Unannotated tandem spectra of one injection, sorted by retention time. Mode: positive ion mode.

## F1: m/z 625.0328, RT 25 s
moz = [393.9709, 455.9874, 475.9936, 477.9896, 540.0061, 558.0166, 622.0287, 623.0316];
intensity = [32, 26, 31, 55, 130, 45, 1000, 186];

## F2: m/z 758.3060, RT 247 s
moz = [164.0701, 172.0971, 182.0810, 183.0855, 193.1326, 198.0577, 303.1355, 317.1496, 335.1584, 353.1750, 429.2005, 430.2066, 438.1741, 456.2134, 474.2223, 475.2257, 476.2342, 619.2784];
intensity = [329, 453, 602, 103, 185, 65, 160, 260, 79, 60, 189, 78, 80, 215, 1000, 270, 81, 114];

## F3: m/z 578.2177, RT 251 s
moz = [120.0804, 136.0765, 189.0893, 197.1296, 215.1376, 217.1337, 227.1067, 229.1527, 243.1443, 271.1432, 277.1251, 313.1618, 331.1659, 411.1910, 439.1837, 457.1971, 458.1982, 459.1997];
intensity = [109, 92, 83, 63, 79, 66, 57, 49, 52, 77, 59, 80, 243, 106, 83, 1000, 383, 49];

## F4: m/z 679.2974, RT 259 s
moz = [206.0800, 215.1396, 289.1560, 313.1196, 314.1218, 341.1144, 342.1128, 373.1397, 374.1449, 375.1449];
intensity = [20, 22, 35, 154, 37, 116, 29, 1000, 244, 25];

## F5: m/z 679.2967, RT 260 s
moz = [86.0954, 201.1209, 229.1526, 259.1441, 276.1305, 287.1351, 313.1170, 314.1274, 341.1123, 373.1385, 374.1429, 375.1423, 416.1991, 622.0308, 659.2648];
intensity = [40, 40, 36, 64, 33, 57, 163, 39, 98, 1000, 300, 33, 41, 48, 52];

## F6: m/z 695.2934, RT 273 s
moz = [256.1213, 257.1265, 259.1441, 269.1276, 287.1396, 288.1431, 357.1066, 359.1250, 373.1367, 391.1524, 512.2037, 513.2060, 627.2467, 645.2571, 646.2559, 659.2679, 677.2806, 678.2889];
intensity = [105, 83, 171, 203, 1000, 191, 170, 129, 160, 126, 204, 103, 107, 203, 121, 82, 212, 100];

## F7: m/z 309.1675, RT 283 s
moz = [123.1163, 236.1635, 307.1522, 309.1667];
intensity = [175, 203, 50, 1000];

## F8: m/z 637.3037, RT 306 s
moz = [164.0685, 293.1492, 301.1553, 438.2024, 439.2016, 450.2037, 451.2048, 452.2141, 464.2217, 465.2274, 466.2337, 467.2363, 512.2210, 513.2266, 514.2274, 589.3042, 590.3072, 637.3046];
intensity = [76, 49, 38, 271, 88, 226, 56, 38, 205, 282, 410, 103, 1000, 613, 167, 88, 49, 298];

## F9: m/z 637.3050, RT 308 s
moz = [164.0712, 164.9242, 303.1306, 438.2002, 439.2031, 450.2033, 457.3293, 464.2195, 465.2263, 466.2329, 467.2372, 512.2208, 513.2267, 514.2291, 515.2286, 589.3021, 637.2993];
intensity = [61, 84, 59, 218, 93, 325, 352, 177, 285, 475, 76, 1000, 570, 141, 56, 49, 329];

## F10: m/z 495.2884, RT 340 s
moz = [133.1022, 198.1224, 209.1284, 261.1591, 289.1861, 302.2000, 368.2966, 369.2997, 395.2614, 396.2589, 399.3269, 413.3137, 414.3195, 415.3242];
intensity = [37, 43, 45, 49, 32, 57, 159, 41, 132, 40, 71, 1000, 344, 34];

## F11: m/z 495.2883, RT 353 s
moz = [130.0879, 132.0813, 209.1293, 261.1604, 263.1751, 275.1733, 284.2428, 302.1967, 303.2047, 304.2139, 357.2505, 368.2947, 369.2982, 397.2713, 398.2752, 413.3169, 414.3192, 415.3224];
intensity = [59, 31, 68, 74, 52, 39, 31, 40, 31, 28, 28, 153, 58, 146, 57, 1000, 352, 52];

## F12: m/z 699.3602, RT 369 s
moz = [128.9543, 267.2129, 398.2397, 537.3051, 561.2824, 644.0093, 697.3657, 699.3559];
intensity = [29, 30, 28, 140, 29, 30, 30, 1000];

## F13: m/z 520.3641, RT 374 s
moz = [91.0534, 117.0709, 142.9385, 161.1349, 175.1461, 184.0738, 201.1644, 236.1468, 282.2760, 401.3429, 402.3460, 520.3638];
intensity = [27, 28, 57, 29, 30, 79, 30, 91, 35, 153, 66, 1000];

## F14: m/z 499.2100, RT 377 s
moz = [142.9378, 144.9353, 164.9210, 184.0749, 236.1516, 496.3590, 497.3716, 499.2150];
intensity = [1000, 46, 55, 111, 45, 403, 133, 58];

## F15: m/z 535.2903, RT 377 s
moz = [142.9387, 420.3077, 441.3345, 459.3448, 535.2890];
intensity = [187, 80, 107, 47, 1000];

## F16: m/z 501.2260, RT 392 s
moz = [142.9383, 144.1015, 144.9343, 160.9496, 236.1496, 498.3772, 499.3813];
intensity = [1000, 20, 49, 53, 23, 253, 118];

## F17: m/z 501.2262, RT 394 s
moz = [142.9384, 144.9357, 160.9533, 236.1460, 409.1773, 498.3794, 499.3814];
intensity = [1000, 48, 47, 37, 29, 367, 100];

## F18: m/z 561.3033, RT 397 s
moz = [102.0560, 164.9198, 409.1721, 501.2213, 561.3043];
intensity = [68, 108, 25, 30, 1000];

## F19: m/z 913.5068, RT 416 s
moz = [135.0019, 913.5046];
intensity = [11, 1000];

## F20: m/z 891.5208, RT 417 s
moz = [111.0814, 180.1014, 198.1102, 225.1617, 298.1641, 395.2206, 440.2759, 441.2812, 492.2669, 493.2759, 537.3236, 639.3693, 667.3690, 716.4363, 863.5300, 864.5336, 865.5355, 891.5230];
intensity = [39, 139, 56, 108, 34, 68, 93, 41, 31, 38, 76, 60, 35, 35, 345, 244, 63, 1000];

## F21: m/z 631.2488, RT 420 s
moz = [104.9936, 116.9920, 132.9880, 159.0024, 221.0032, 222.0070, 427.1716, 455.2172, 456.2194, 457.2228, 631.2479];
intensity = [25, 78, 24, 28, 271, 33, 21, 1000, 315, 67, 371];

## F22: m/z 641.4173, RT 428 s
moz = [215.1414, 221.1536, 313.2699, 515.3172, 549.3605, 622.4008, 623.4070, 624.4180, 639.4003, 641.4195];
intensity = [55, 80, 39, 57, 61, 33, 91, 57, 83, 1000];

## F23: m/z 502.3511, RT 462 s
moz = [442.3286, 443.3264, 460.3434, 461.3398, 502.3524];
intensity = [403, 87, 268, 102, 1000];

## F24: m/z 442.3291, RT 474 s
moz = [442.3299];
intensity = [1000];

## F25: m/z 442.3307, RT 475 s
moz = [442.3283];
intensity = [1000];

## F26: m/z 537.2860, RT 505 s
moz = [195.0032, 200.9504, 282.2797, 341.3037, 342.3102, 422.2448, 437.2708, 438.2693, 439.2743, 465.3076, 508.2611, 509.2922, 510.2921, 511.2947, 522.2629, 535.2634, 535.2968, 537.2877];
intensity = [229, 118, 42, 130, 69, 33, 81, 49, 32, 33, 54, 495, 147, 40, 63, 46, 52, 1000];

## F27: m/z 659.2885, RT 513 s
moz = [454.2459, 659.2892];
intensity = [50, 1000];

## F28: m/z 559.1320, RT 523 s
moz = [184.8913, 198.9748, 216.9249, 223.0596, 357.0648, 465.2364, 466.2310, 557.2812, 559.1323];
intensity = [45, 141, 28, 30, 32, 169, 35, 112, 1000];

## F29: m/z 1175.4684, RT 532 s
moz = [587.2288, 588.2307, 589.2437, 590.2480, 591.2533];
intensity = [1000, 383, 830, 284, 64];

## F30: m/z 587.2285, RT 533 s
moz = [457.2353, 482.2113, 483.2183, 484.2213, 485.2319, 486.2386, 500.2163, 511.2142, 512.2172, 513.2313, 527.2059, 528.2133, 529.2214, 530.2316, 543.2357, 544.2393, 545.2554, 587.2286];
intensity = [39, 43, 156, 146, 90, 52, 46, 172, 69, 77, 115, 53, 88, 38, 137, 46, 67, 1000];

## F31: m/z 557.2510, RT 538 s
moz = [184.8865, 198.9752, 465.2345, 513.2680, 539.2427, 540.2467, 557.2517];
intensity = [34, 39, 38, 69, 62, 42, 1000];

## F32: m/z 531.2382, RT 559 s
moz = [158.9633, 184.8881, 197.0811, 200.9598, 441.2062, 443.2231, 445.2339, 456.2287, 457.2324, 458.2440, 460.2563, 507.2754, 529.2222, 531.2379];
intensity = [46, 131, 39, 52, 37, 45, 40, 112, 75, 93, 61, 47, 891, 1000];

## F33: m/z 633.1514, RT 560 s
moz = [127.0394, 184.8867, 633.1500];
intensity = [28, 44, 1000];

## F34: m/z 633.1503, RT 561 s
moz = [184.8879, 226.9521, 633.1502];
intensity = [44, 31, 1000];

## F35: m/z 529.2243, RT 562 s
moz = [184.8888, 283.2596, 346.7850, 455.2217, 456.2327, 457.2368, 458.2473, 529.2250];
intensity = [93, 64, 55, 51, 181, 116, 68, 1000];

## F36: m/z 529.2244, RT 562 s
moz = [90.9770, 158.9643, 184.8884, 202.8984, 442.2067, 443.2196, 456.2279, 457.2349, 459.2473, 529.2232];
intensity = [59, 47, 259, 48, 46, 49, 142, 129, 91, 1000];

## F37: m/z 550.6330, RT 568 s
moz = [137.0548, 184.8900, 298.3499, 550.6283];
intensity = [33, 45, 28, 1000];

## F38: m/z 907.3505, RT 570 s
moz = [284.8170, 905.3424, 905.6244, 907.3507];
intensity = [7, 7, 7, 1000];

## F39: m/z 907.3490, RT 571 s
moz = [907.3495];
intensity = [1000];

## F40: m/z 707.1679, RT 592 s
moz = [184.0732, 184.8899, 284.8149, 347.0956, 707.1671];
intensity = [29, 45, 36, 31, 1000];

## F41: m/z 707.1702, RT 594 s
moz = [80.9502, 184.0728, 184.8895, 284.8116, 355.0616, 705.6210, 707.1699];
intensity = [29, 33, 29, 46, 34, 37, 1000];

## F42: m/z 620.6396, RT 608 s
moz = [284.8138, 287.9484, 289.9434, 329.9601, 331.9562, 351.9620, 353.9577, 393.9698, 413.9776, 415.9727, 455.9891, 457.9874, 475.9944, 477.9896, 540.0059, 541.0074, 558.0133, 559.0219];
intensity = [75, 49, 72, 50, 123, 53, 71, 259, 115, 110, 210, 49, 241, 355, 1000, 113, 401, 58];

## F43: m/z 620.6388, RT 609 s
moz = [284.8136, 289.9439, 329.9582, 331.9514, 351.9590, 353.9548, 393.9713, 395.9639, 413.9771, 415.9729, 455.9900, 457.9838, 475.9931, 477.9892, 540.0060, 541.0068, 558.0169, 559.0225];
intensity = [100, 42, 68, 119, 55, 91, 181, 45, 133, 108, 218, 64, 222, 366, 1000, 115, 320, 55];

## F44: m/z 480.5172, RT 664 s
moz = [158.9627, 175.0350, 228.2336, 256.2613, 347.0971, 480.5154];
intensity = [41, 85, 52, 75, 116, 1000];

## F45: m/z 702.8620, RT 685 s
moz = [90.9759, 158.9642, 162.0504, 200.9518, 226.9520, 227.9539, 228.9554, 294.9385, 362.9237, 430.9172];
intensity = [60, 329, 23, 89, 1000, 34, 29, 40, 147, 22];

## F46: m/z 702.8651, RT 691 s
moz = [90.9776, 158.9642, 200.9530, 226.9513, 227.9541, 294.9398, 362.9274, 430.9132];
intensity = [69, 308, 40, 1000, 59, 49, 171, 30];

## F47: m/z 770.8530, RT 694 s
moz = [90.9772, 158.9651, 200.9510, 226.9512, 227.9561, 294.9400, 362.9268, 430.9145];
intensity = [42, 159, 22, 1000, 26, 55, 170, 100];

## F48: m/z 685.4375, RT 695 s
moz = [90.9791, 107.9660, 158.9640, 200.9562, 216.9222, 226.9511, 243.9364, 362.9317, 618.5826, 619.5850, 620.4294, 620.5795, 683.6272, 685.4363];
intensity = [16, 9, 33, 19, 30, 66, 12, 10, 84, 28, 12, 9, 10, 1000];

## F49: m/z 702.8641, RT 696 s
moz = [90.9773, 158.9644, 200.9515, 226.9516, 227.9547, 228.9544, 294.9391, 362.9276, 430.9121, 551.3286];
intensity = [61, 256, 24, 1000, 59, 22, 68, 150, 46, 30];

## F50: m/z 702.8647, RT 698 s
moz = [90.9781, 158.9652, 200.9516, 226.9512, 227.9551, 294.9373, 362.9259, 430.9135];
intensity = [46, 239, 22, 1000, 52, 81, 138, 52];

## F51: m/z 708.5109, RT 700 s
moz = [158.9654, 200.9529, 226.9509, 298.0205, 336.9278, 404.9156, 437.1968, 495.2657, 496.2766, 551.3279, 607.3895, 608.3987, 663.4562];
intensity = [230, 1000, 419, 49, 211, 68, 61, 137, 71, 95, 121, 75, 100];

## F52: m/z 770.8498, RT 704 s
moz = [158.9634, 226.9513, 227.9559, 294.9384, 362.9256, 430.9124, 498.8995];
intensity = [250, 1000, 36, 66, 217, 130, 25];

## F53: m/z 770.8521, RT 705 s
moz = [90.9770, 158.9637, 200.9532, 226.9512, 227.9549, 294.9399, 362.9256, 363.9309, 430.9120];
intensity = [75, 242, 33, 1000, 54, 82, 245, 21, 165];

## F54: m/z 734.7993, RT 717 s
moz = [90.9765, 158.9639, 226.9514, 227.9543, 294.9376, 362.9240, 430.9120];
intensity = [48, 237, 1000, 38, 44, 123, 69];

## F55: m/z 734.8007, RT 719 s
moz = [90.9770, 158.9639, 226.9509, 227.9538, 294.9373, 362.9243, 430.9129, 673.4955, 691.5021];
intensity = [69, 269, 1000, 43, 35, 105, 84, 30, 28];

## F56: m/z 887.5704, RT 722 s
moz = [158.9653, 226.9518, 362.9249, 430.9154, 531.2405, 532.2419, 549.2477, 559.2390, 591.2603, 592.2641, 593.2678, 608.2598, 609.2706, 610.2740, 611.2730, 869.5591, 870.5594, 887.5665];
intensity = [98, 465, 87, 80, 84, 47, 100, 116, 1000, 394, 108, 218, 456, 117, 55, 102, 57, 307];

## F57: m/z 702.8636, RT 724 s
moz = [90.9771, 158.9639, 226.9512, 227.9540, 294.9380, 362.9257, 430.9122];
intensity = [69, 233, 1000, 49, 66, 172, 56];

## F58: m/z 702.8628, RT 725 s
moz = [90.9770, 158.9639, 226.9512, 227.9541, 294.9392, 362.9270, 430.9130];
intensity = [84, 290, 1000, 31, 27, 155, 41];

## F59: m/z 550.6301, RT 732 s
moz = [90.9763, 135.0017, 158.9644, 176.0620, 200.9498, 226.9560, 298.3443, 347.0987, 550.6284];
intensity = [55, 50, 118, 35, 34, 44, 47, 77, 1000];

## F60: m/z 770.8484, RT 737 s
moz = [90.9771, 158.9637, 200.9529, 226.9509, 227.9542, 294.9384, 362.9248, 430.9131, 498.9047];
intensity = [36, 192, 24, 1000, 41, 56, 158, 107, 23];

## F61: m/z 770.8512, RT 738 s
moz = [90.9771, 158.9637, 200.9536, 226.9511, 227.9563, 294.9381, 362.9253, 430.9136];
intensity = [52, 212, 38, 1000, 35, 50, 190, 143];

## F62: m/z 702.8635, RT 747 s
moz = [90.9770, 158.9640, 226.9511, 227.9545, 294.9375, 362.9258, 430.9134];
intensity = [60, 224, 1000, 40, 58, 137, 61];

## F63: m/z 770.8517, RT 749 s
moz = [90.9768, 158.9642, 174.9540, 200.9521, 216.9230, 226.9510, 232.9111, 291.9063, 294.8662, 294.9382, 300.8938, 362.8567, 362.9252, 364.8686, 368.8880, 430.8391, 430.9161];
intensity = [107, 392, 32, 155, 70, 1000, 38, 37, 61, 48, 33, 65, 288, 43, 37, 34, 96];

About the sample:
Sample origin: Kyphosus cinerascens
Instrument: maXis
Preparation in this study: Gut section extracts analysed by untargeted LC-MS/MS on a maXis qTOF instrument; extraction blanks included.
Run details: treatment: wild diet; setting: wild-caught; material: gut (foregut or midgut)
Study: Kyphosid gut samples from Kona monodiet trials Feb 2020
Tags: fish, seaweed, digestion, metabolomics
